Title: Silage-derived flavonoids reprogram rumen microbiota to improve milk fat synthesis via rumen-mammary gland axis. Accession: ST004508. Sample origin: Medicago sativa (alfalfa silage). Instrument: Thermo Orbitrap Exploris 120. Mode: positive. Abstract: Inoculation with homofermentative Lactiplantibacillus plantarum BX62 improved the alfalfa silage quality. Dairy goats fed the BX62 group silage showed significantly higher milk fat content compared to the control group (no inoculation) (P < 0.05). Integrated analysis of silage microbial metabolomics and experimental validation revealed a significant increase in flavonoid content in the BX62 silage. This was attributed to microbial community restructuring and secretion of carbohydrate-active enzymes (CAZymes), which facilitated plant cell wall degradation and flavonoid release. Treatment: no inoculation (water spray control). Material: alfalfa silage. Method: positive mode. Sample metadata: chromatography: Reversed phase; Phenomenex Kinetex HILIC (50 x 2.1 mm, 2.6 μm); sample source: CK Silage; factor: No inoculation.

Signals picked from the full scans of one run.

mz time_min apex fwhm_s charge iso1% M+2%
331.1541 3.16 1.7e7 3 1 21 -
334.2376 3.16 1.2e7 5 1 20 -
311.1464 3.19 7.9e7 3 1 15 2
364.1980 3.19 2.7e7 3 1 15 -
289.1646 3.19 1.9e7 3 1 15 -
326.2326 3.19 1.5e7 4 1 20 -
327.1206 3.19 1.3e7 3 1 15 6
295.1879 3.20 2.0e7 3 1 16 -
237.1848 3.20 1.4e7 3 1 15 -
336.1838 3.21 5.8e7 3 1 17 4
295.1516 3.22 1.9e7 4 1 12 -
250.1470 3.25 5.0e7 3 1 11 4
593.1505 3.25 3.0e7 3 1 28 8
387.1439 3.26 1.2e7 4 1 22 -
607.2155 3.26 1.2e7 3 1 33 -
616.2657 3.27 2.3e7 3 1 35 8
213.1484 3.29 1.6e7 3 1 13 -
253.1409 3.29 1.2e7 3 1 13 -
255.1566 3.29 5.3e7 3 1 13 1
350.2185 3.29 5.3e7 3 1 20 2
215.1640 3.29 3.7e7 3 1 12 -
197.1534 3.29 1.9e7 3 1 12 -
233.1745 3.29 1.4e7 3 1 13 -
179.1428 3.29 1.4e7 3 1 13 -
267.1201 3.31 4.3e7 3 1 13 2
348.0900 3.31 1.4e7 3 1 18 -
345.1695 3.32 1.9e7 3 1 19 -
102.0911 3.33 1.5e7 2 1 6 -
84.0806 3.35 1.0e8 2 - - -
315.0861 3.36 2.7e7 3 1 18 2
600.2701 3.37 7.5e7 4 1 38 8
367.2087 3.37 5.5e7 15 1 19 -
209.1533 3.37 2.9e7 3 1 14 -
277.1772 3.37 1.8e7 3 1 14 -
285.0755 3.38 2.1e7 4 1 18 -
309.2055 3.39 2.2e7 16 1 19 -
246.2423 3.40 2.0e8 4 1 15 1
290.2686 3.40 9.0e7 3 1 17 2
255.0648 3.40 6.3e7 3 1 16 2
334.2948 3.40 1.7e7 4 1 18 -
84.0805 3.41 1.2e8 7 - - -
293.2107 3.41 1.1e7 6 1 19 -
317.0650 3.42 1.8e8 3 1 18 3
249.1094 3.43 2.6e7 3 1 14 -
347.2424 3.43 1.3e7 5 1 19 -
227.1275 3.43 1.2e7 3 1 14 -
369.2245 3.44 3.1e7 5 1 21 3
584.2749 3.44 8.4e7 3 1 36 8
211.1689 3.44 5.8e7 3 1 15 1
193.1584 3.44 3.0e7 3 1 14 -
202.2162 3.44 2.1e7 3 1 12 -
175.1478 3.44 1.7e7 4 1 14 -
191.1427 3.46 2.9e7 4 1 15 -
287.0545 3.47 2.6e8 2 1 16 2
527.1543 3.48 2.3e7 2 1 29 6
84.0805 3.49 1.1e8 4 - - -
251.1250 3.50 1.1e8 3 1 13 1
229.1431 3.50 5.1e7 3 1 14 -
267.0989 3.50 1.8e7 3 1 13 8
211.1325 3.50 1.8e7 3 1 12 -
271.1900 3.50 1.3e7 3 1 15 -
331.0803 3.51 1.2e9 4 1 19 3
299.1824 3.52 1.2e7 3 1 13 -
365.1929 3.52 1.2e7 8 1 21 -
385.2922 3.55 1.4e7 4 1 21 -
279.1927 3.56 7.4e7 3 1 17 2
221.1896 3.56 2.3e7 3 1 17 -
203.1791 3.56 1.1e7 3 1 17 -
383.2763 3.57 2.7e7 10 1 21 -
301.0699 3.58 7.6e8 3 1 17 2
381.2607 3.58 1.7e7 4 1 20 -
84.0805 3.60 1.2e8 5 - - -
277.1769 3.63 5.1e7 3 1 16 2
363.2501 3.63 2.1e7 4 1 22 -
272.2214 3.63 1.5e7 3 1 19 -
271.0594 3.64 8.3e8 3 1 16 2
298.1433 3.64 2.8e7 3 1 19 -
287.0545 3.65 1.0e8 4 1 17 2
332.2790 3.66 1.1e7 4 1 20 -
181.1219 3.67 7.9e7 2 1 12 -
313.0702 3.67 1.4e7 2 1 19 -
406.3521 3.69 1.6e7 3 1 26 -
318.2995 3.69 5.1e8 4 1 20 2
84.0806 3.69 1.3e8 3 - - -
362.3259 3.69 1.2e8 3 1 22 3
299.0908 3.69 2.7e7 3 1 18 -
102.0910 3.69 1.8e7 1 - - -
274.2734 3.70 9.6e8 4 1 18 2
293.2106 3.72 9.3e7 4 1 19 2
275.2000 3.72 7.5e7 4 1 19 -
679.4384 3.72 2.4e7 3 1 39 -
959.5197 3.72 1.5e7 4 1 60 21
346.2583 3.73 9.9e7 4 1 20 2
367.1876 3.73 4.0e7 5 1 20 6
269.0805 3.74 1.9e7 3 1 19 -
230.2474 3.74 1.1e8 3 1 15 1
235.1689 3.74 2.7e7 7 1 17 -
973.4992 3.76 1.9e7 3 1 55 18
84.0805 3.77 1.3e8 7 - - -
345.0965 3.77 5.5e7 3 1 20 3
283.1876 3.78 1.1e7 3 1 14 -
256.2631 3.78 1.1e7 3 1 16 -
243.1951 3.78 1.1e7 3 1 17 -
827.4416 3.79 1.4e7 4 1 43 14
272.2581 3.79 1.3e7 4 1 17 -
331.2475 3.80 3.4e7 7 1 20 -
313.2370 3.81 3.1e7 5 1 20 2
347.1825 3.81 1.4e7 5 1 19 -
471.3466 3.81 1.1e7 3 1 31 -
349.1982 3.81 3.3e7 7 1 20 -
277.2157 3.82 2.7e7 8 1 20 -
84.0806 3.83 1.4e8 2 1 6 -
395.2400 3.83 1.5e7 9 1 23 -
353.2294 3.83 1.2e8 6 1 21 2
295.2263 3.83 4.8e7 6 1 20 2
195.1376 3.83 1.1e7 4 1 12 -
102.0910 3.84 1.8e7 1 - - -
369.2033 3.84 1.5e7 4 1 20 7
348.2741 3.85 3.9e7 3 1 19 3
309.2048 3.85 3.3e7 7 - - -
269.2107 3.85 2.1e7 3 1 17 -
251.2001 3.85 1.3e7 3 1 18 -
311.2208 3.86 3.0e7 8 1 18 -
287.2213 3.86 1.6e7 3 1 18 -
253.2158 3.86 1.4e7 3 1 17 -
271.2264 3.86 1.3e7 3 1 16 -
84.0805 3.87 1.3e8 3 - - -
369.2972 3.87 1.8e7 3 1 20 -
293.2834 3.87 1.3e7 3 1 22 -
356.2790 3.87 1.1e7 3 1 20 -
378.2611 3.87 1.0e7 3 1 20 -
351.2136 3.88 3.0e8 7 1 20 -
291.1951 3.89 7.1e7 5 1 19 -
235.1689 3.89 4.9e7 4 1 17 2
393.2244 3.89 1.1e7 4 1 22 -
302.2686 3.89 3.8e7 3 1 18 2
446.2756 3.89 1.1e7 4 1 25 -
290.2686 3.90 3.4e7 3 - - -
199.0750 3.90 2.1e7 3 1 14 -
365.2658 3.90 1.1e7 4 1 24 -
84.0805 3.92 1.3e8 6 - - -
367.2813 3.92 2.6e7 4 1 22 -
102.0911 3.92 2.1e7 4 1 6 -
85.0758 3.92 1.1e7 4 - - -
346.3310 3.93 1.5e8 3 1 22 3
390.3572 3.93 3.4e7 3 1 23 3
331.1875 3.93 3.3e7 5 1 20 -
307.1898 3.93 1.8e7 3 1 20 -
289.1795 3.93 1.7e7 3 1 19 -
329.1719 3.93 1.5e7 3 1 17 -
302.3049 3.93 2.7e8 3 1 20 2
258.2788 3.96 2.2e7 3 1 16 -
355.2455 3.96 1.4e7 5 1 20 -
257.1743 3.96 1.3e7 3 1 16 -
279.1562 3.97 2.3e7 3 1 16 -
572.4514 3.97 1.6e7 2 1 34 -
316.2837 3.98 2.0e9 5 1 20 2
626.4982 3.98 2.3e7 4 1 42 -
628.4778 3.98 2.0e7 3 1 42 9
335.1825 3.98 1.6e7 3 1 18 -
658.5250 3.98 1.9e7 3 1 45 18
622.4671 3.99 1.4e7 3 1 42 -
629.4016 4.00 1.7e7 3 1 38 9
624.4469 4.00 1.3e7 3 1 40 9
457.3672 4.00 1.3e7 3 1 34 9
329.1719 4.00 1.1e7 3 1 21 -
628.5135 4.00 1.6e7 5 1 42 -
624.4829 4.01 2.6e7 6 1 43 -
291.1951 4.01 4.4e7 3 - - -
309.2058 4.01 4.1e7 3 1 19 2
331.1875 4.01 3.5e7 3 1 21 -
313.2371 4.02 1.3e7 4 1 21 -
430.2807 4.03 1.5e7 3 1 24 -
84.0805 4.03 1.2e8 2 - - -
102.0911 4.04 1.8e7 5 - - -
298.2736 4.05 3.6e7 5 1 19 -
280.2630 4.05 1.7e7 4 1 20 -
621.4356 4.09 2.5e7 3 1 37 9
367.2453 4.10 1.2e7 7 1 21 -
84.0805 4.10 1.3e8 5 - - -
300.2892 4.10 8.1e7 4 1 20 2
825.4257 4.11 1.6e7 4 1 46 15
318.2997 4.12 1.5e8 4 1 20 2
279.2314 4.12 1.9e7 9 1 20 -
297.2419 4.12 1.3e7 11 1 20 -
84.0805 4.13 1.4e8 9 - - -
379.2449 4.13 1.1e8 4 1 21 1
321.2419 4.13 4.1e7 4 1 23 2
374.2896 4.13 3.3e7 4 1 22 3
365.2293 4.13 2.9e7 5 1 20 -
627.2809 4.13 1.5e7 3 1 36 9
395.2190 4.13 1.2e7 4 1 19 7
459.3829 4.15 1.3e7 3 1 33 -
333.2031 4.18 3.1e8 4 1 20 -
275.2001 4.18 1.2e8 4 1 20 2
293.2107 4.18 9.2e7 4 1 20 -
328.2479 4.18 4.4e7 5 1 19 2
235.1689 4.18 3.9e7 4 1 15 -
349.1771 4.18 3.3e7 4 1 20 6
257.1896 4.18 1.5e7 4 1 19 -
